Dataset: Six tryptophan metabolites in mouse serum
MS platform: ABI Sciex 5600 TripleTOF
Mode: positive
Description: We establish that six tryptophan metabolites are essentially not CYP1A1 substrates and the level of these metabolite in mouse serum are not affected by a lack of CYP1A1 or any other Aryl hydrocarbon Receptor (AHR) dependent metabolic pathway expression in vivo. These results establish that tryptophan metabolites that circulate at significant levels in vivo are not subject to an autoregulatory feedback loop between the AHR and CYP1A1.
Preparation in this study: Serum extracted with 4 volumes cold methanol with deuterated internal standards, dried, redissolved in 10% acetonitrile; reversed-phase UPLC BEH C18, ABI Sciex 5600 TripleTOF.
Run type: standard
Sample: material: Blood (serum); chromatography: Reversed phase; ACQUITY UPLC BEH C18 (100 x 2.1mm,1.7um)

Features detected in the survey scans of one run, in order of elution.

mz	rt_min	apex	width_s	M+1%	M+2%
678.4652	16.91	1.0e3	21	-	-
84.9942	16.91	5.9e2	33	-	-
815.5282	16.91	5.2e2	21	-	-
819.5572	16.95	1.6e3	19	-	-
871.5493	16.95	1.5e3	69	-	-
826.5526	16.95	1.5e3	19	-	-
305.1560	16.95	5.6e2	14	-	-
866.5771	16.99	1.4e3	21	-	-
841.5568	16.99	1.3e3	17	-	-
904.5559	17.03	1.3e3	17	-	-
398.3884	17.03	7.7e2	40	-	-
421.3535	17.07	1.5e3	14	-	-
69.9930	17.07	4.8e2	12	-	-
195.1033	17.07	4.5e2	24	-	-
389.2647	17.11	1.5e3	21	-	-
371.2576	17.11	1.4e3	14	-	-
355.0684	17.11	1.4e3	14	-	-
392.2740	17.11	1.3e3	38	-	-
433.2464	17.11	1.2e3	17	-	-
370.3587	17.11	9.4e2	29	-	-
309.1295	17.15	9.1e2	38	-	-
85.9405	17.15	8.2e2	19	-	-
100.9561	17.19	6.9e2	36	-	-
430.7529	17.23	9.8e2	21	-	-
97.9998	17.23	6.7e2	29	-	-
182.9620	17.27	1.2e3	55	-	-
841.5728	17.31	1.5e3	17	-	-
445.3647	17.34	1.4e3	14	-	-
505.3524	17.34	1.1e3	24	-	-
60.0443	17.34	9.3e2	45	-	-
432.7616	17.34	6.8e2	24	-	-
418.7367	17.38	1.0e3	24	-	-
624.4990	17.38	9.1e2	17	-	-
115.9629	17.38	4.7e2	17	-	-
213.1076	17.42	9.6e2	29	-	-
143.9587	17.42	9.2e2	78	-	-
108.0803	17.42	8.0e2	150	-	-
387.8285	17.42	2.9e2	26	-	-
798.0297	17.46	1.4e3	21	-	-
319.1949	17.46	7.8e2	17	-	-
186.2218	17.46	5.5e2	14	-	-
722.5052	17.50	1.6e3	12	-	-
852.6027	17.50	1.5e3	38	-	-
341.1560	17.50	1.5e3	21	-	-
795.5751	17.50	1.4e3	14	-	-
502.3314	17.50	9.0e2	14	-	-
85.9407	17.50	8.1e2	29	-	-
757.1918	17.54	1.4e3	12	-	-
389.9893	17.62	8.6e2	43	-	-
56.0113	17.66	2.2e2	17	-	-
824.0286	17.70	1.6e3	19	-	-
432.7466	17.70	1.4e3	10	-	-
319.1610	17.70	1.1e3	14	-	-
793.0484	17.70	1.0e3	14	-	-
69.9931	17.70	4.6e2	45	-	-
115.9631	17.74	1.6e2	12	-	-
768.5856	17.78	1.1e3	12	-	-
184.9859	17.78	7.9e2	10	-	-
790.0594	17.78	6.2e2	21	-	-
90.5071	17.78	4.9e2	59	-	-
447.3862	17.78	4.6e2	26	-	-
417.7389	17.78	4.5e2	14	-	-
338.3401	17.82	1.3e3	19	-	-
388.1628	17.86	5.8e2	19	-	-
387.5580	17.86	5.7e2	40	-	-
794.0475	17.90	1.5e3	29	-	-
795.5787	17.90	1.4e3	14	-	-
67.0208	17.94	3.9e2	24	-	-
794.0315	18.02	1.2e3	12	-	-
99.9663	18.02	6.6e2	12	-	-
735.5584	18.06	1.4e3	12	-	-
850.5607	18.06	1.3e3	24	-	-
793.5128	18.06	1.0e3	26	-	-
98.0005	18.06	5.8e2	12	-	-
783.6293	18.10	1.2e3	33	-	-
930.5701	18.10	8.9e2	17	-	-
397.3755	18.10	8.7e2	14	-	-
385.3231	18.14	2.9e2	14	-	-
213.1120	18.18	1.1e3	10	-	-
411.7711	18.18	8.9e2	29	-	-
123.0989	18.18	4.9e2	17	-	-
785.5239	18.22	1.6e3	14	-	-
842.5896	18.26	1.6e3	14	-	-
403.2791	18.26	1.3e3	21	-	-
865.5818	18.26	1.3e3	17	-	-
746.5026	18.26	1.2e3	14	-	-
810.6465	18.26	9.3e2	12	-	-
384.3671	18.30	1.6e3	14	-	-
496.3343	18.30	1.1e3	14	-	-
817.5529	18.33	1.3e3	29	-	-
98.9618	18.33	8.0e2	19	-	-
84.9927	18.33	4.7e2	12	-	-
827.5063	18.37	9.4e2	21	-	-
315.1819	18.37	9.1e2	24	-	-
773.0256	18.37	8.1e2	7	-	-
78.9987	18.37	3.9e2	38	-	-
443.3344	18.41	1.2e3	57	-	-
195.0997	18.41	4.6e2	17	-	-
784.6591	18.45	1.4e3	19	-	-
228.1928	18.45	8.3e2	33	-	-
764.5672	18.53	1.2e3	19	-	-
351.2848	18.53	1.1e3	12	-	-
136.1140	18.53	6.0e2	14	-	-
502.3309	18.57	1.6e3	7	-	-
419.2480	18.57	1.2e3	24	-	-
797.5516	18.57	1.0e3	14	-	-
776.5790	18.57	9.2e2	26	-	-
123.0968	18.57	4.9e2	14	-	-
803.5249	18.61	1.0e3	17	-	-
792.6006	18.61	1.0e3	17	-	-
387.8289	18.61	8.6e2	14	-	-
623.5062	18.65	1.2e3	14	-	-
143.9563	18.65	1.0e3	17	-	-
69.9939	18.65	9.8e2	21	-	-
217.1045	18.65	7.5e2	19	-	-
84.9954	18.65	6.1e2	33	-	-
802.6081	18.69	1.6e3	21	-	-
850.6019	18.69	1.5e3	21	-	-
430.3837	18.69	1.2e3	21	-	-
115.9642	18.69	5.9e2	19	-	-
703.5580	18.73	1.5e3	10	-	-
384.2312	18.73	1.4e3	31	-	-
126.9614	18.73	1.4e3	24	-	-
400.2620	18.73	1.0e3	10	-	-
150.1275	18.77	5.4e2	17	-	-
340.1623	18.81	1.4e3	17	-	-
782.1037	18.89	1.1e3	17	-	-
445.3717	18.89	9.6e2	33	-	-
213.1095	18.93	1.3e3	38	-	-
801.5854	18.97	1.5e3	24	-	-
83.9964	18.97	1.1e3	67	-	-
309.1311	18.97	1.0e3	55	-	-
818.5221	18.97	9.5e2	29	-	-
921.4794	18.97	8.4e2	24	-	-
228.1943	18.97	8.4e2	19	-	-
319.1940	18.97	7.0e2	26	-	-
849.5672	19.01	1.6e3	17	-	-
739.5088	19.01	1.4e3	17	45	-
821.5382	19.01	1.3e3	26	-	-
752.5541	19.01	1.1e3	31	-	-
331.2125	19.01	9.2e2	19	-	-
363.1665	19.01	8.7e2	29	-	-
877.5073	19.01	6.0e2	21	-	-
353.1625	19.01	5.7e2	29	-	-
67.0215	19.01	5.4e2	29	-	-
783.0839	19.05	1.5e3	12	-	-
860.5022	19.05	1.5e3	26	67	-
839.5232	19.05	1.1e3	21	-	-
841.5094	19.05	7.1e2	14	-	-
397.1861	19.05	6.8e2	12	-	-
217.1045	19.09	1.3e3	14	-	-
907.4886	19.09	8.8e2	17	-	-
404.7860	19.09	8.3e2	17	-	-
413.2601	19.09	5.6e2	24	-	-
794.0402	19.09	5.1e2	19	-	-
801.5541	19.13	1.6e3	14	-	-
404.2776	19.13	1.2e3	31	-	-
865.5275	19.13	1.1e3	12	-	-
448.7261	19.13	9.4e2	14	-	-
384.3698	19.13	4.7e2	24	-	-
786.5153	19.17	1.4e3	31	-	-
476.3132	19.17	1.0e3	14	-	-
424.2707	19.17	8.5e2	19	-	-
846.5486	19.17	7.2e2	19	-	-
731.5439	19.17	6.1e2	19	-	-
881.4692	19.17	5.5e2	19	-	-
857.5010	19.21	1.4e3	17	-	-
279.0946	19.21	6.4e2	12	-	-
431.2648	19.21	5.0e2	36	-	-
241.1054	19.21	3.5e2	33	-	-
904.4799	19.25	1.2e3	12	-	-
389.2503	19.25	6.8e2	19	-	-
943.3896	19.25	6.7e2	7	-	-
875.4989	19.25	3.4e2	12	-	-
595.2567	19.32	4.3e2	12	-	-
467.3212	19.32	1.8e2	17	-	-
431.2599	19.36	3.7e2	21	-	-
486.2803	19.36	3.4e2	12	-	-
437.2412	19.36	2.8e2	19	-	-
157.0837	19.36	1.7e2	12	-	-
61.0074	19.36	1.4e2	12	-	-
209.9339	19.40	3.6e2	19	-	-
386.3482	19.40	2.8e2	10	-	-
184.8840	19.40	2.4e2	12	-	-
385.3478	19.44	4.8e2	10	-	-
465.7138	19.44	4.7e2	21	-	-
527.3066	19.44	3.7e2	14	-	-
225.9119	19.44	3.7e2	14	-	-
341.8090	19.44	3.3e2	10	-	-
487.7043	19.44	3.0e2	14	-	-
282.9105	19.48	5.2e2	19	-	-
199.0937	19.48	3.9e2	45	-	-
420.7159	19.48	2.4e2	10	-	-
445.2808	19.48	1.9e2	10	-	-
56.0122	19.48	1.2e2	14	-	-
213.8885	19.52	1.1e3	17	-	-
284.8336	19.52	6.2e2	14	-	-
212.8810	19.52	4.7e2	24	-	-
174.9538	19.52	3.7e2	24	-	-
214.8901	19.52	3.3e2	24	-	-
90.9023	19.52	2.5e2	24	-	-
172.9559	19.56	1.0e3	19	-	-
358.8113	19.56	9.5e2	21	-	-
239.8890	19.56	7.9e2	19	-	-
295.8535	19.56	6.9e2	14	-	-
370.8360	19.56	6.0e2	21	-	-
274.8578	19.56	4.8e2	19	-	-
254.9135	19.56	3.5e2	17	-	-
508.7119	19.56	3.4e2	19	-	-
330.8149	19.56	3.3e2	21	-	-
155.0030	19.56	1.9e2	10	-	-
172.9765	19.60	7.5e2	24	-	-
420.7899	19.60	6.9e2	19	-	-
434.7126	19.60	5.5e2	14	-	-
387.8150	19.60	3.8e2	14	-	-
195.9113	19.60	3.5e2	12	-	-
346.7885	19.60	3.2e2	14	-	-
377.7887	19.60	3.0e2	14	-	-
537.7154	19.60	2.9e2	17	-	-
77.9987	19.64	1.4e3	24	-	-
109.9432	19.64	1.3e3	26	-	-
270.8867	19.64	6.7e2	17	-	-
104.9579	19.64	5.6e2	29	-	-
335.7906	19.64	4.4e2	17	-	-
245.8568	19.64	4.3e2	24	-	-
359.8160	19.64	4.3e2	24	-	-
527.6894	19.64	3.4e2	19	-	-
98.4480	19.64	2.6e2	24	-	-
447.2907	19.64	2.5e2	12	-	-
150.9300	19.64	2.4e2	21	-	-
494.8120	19.68	1.5e3	19	-	-
513.8180	19.68	1.0e3	17	-	-
597.6468	19.68	6.1e2	24	-	-
83.4974	19.68	4.8e2	26	-	-
452.7220	19.68	4.5e2	21	-	-
478.7216	19.68	4.1e2	19	-	-
552.6510	19.68	3.6e2	17	-	-
289.8900	19.68	3.4e2	14	-	-
276.3232	19.68	3.1e2	12	-	-
354.7657	19.68	3.0e2	14	-	-
515.6852	19.68	2.7e2	14	-	-
570.7175	19.68	2.6e2	19	-	-
512.8243	19.68	2.5e2	14	-	-
423.7961	19.68	2.4e2	19	-	-
355.2979	19.68	2.4e2	12	-	-
538.7183	19.68	2.2e2	17	-	-
480.7176	19.72	9.1e2	24	-	-
95.9527	19.72	7.7e2	19	-	-
90.4892	19.72	7.2e2	24	-	-
76.4860	19.72	5.7e2	21	-	-
236.8335	19.72	5.3e2	24	-	-
435.7200	19.72	4.5e2	26	-	-
470.6891	19.72	4.1e2	14	-	-
370.7624	19.72	3.5e2	19	-	-
357.2895	19.72	3.2e2	14	-	-
271.8886	19.72	3.0e2	14	-	-
183.9868	19.72	2.5e2	17	-	-
79.9416	19.72	2.3e2	19	-	-
189.9576	19.72	1.4e2	17	-	-
230.8677	19.76	2.3e2	12	-	-
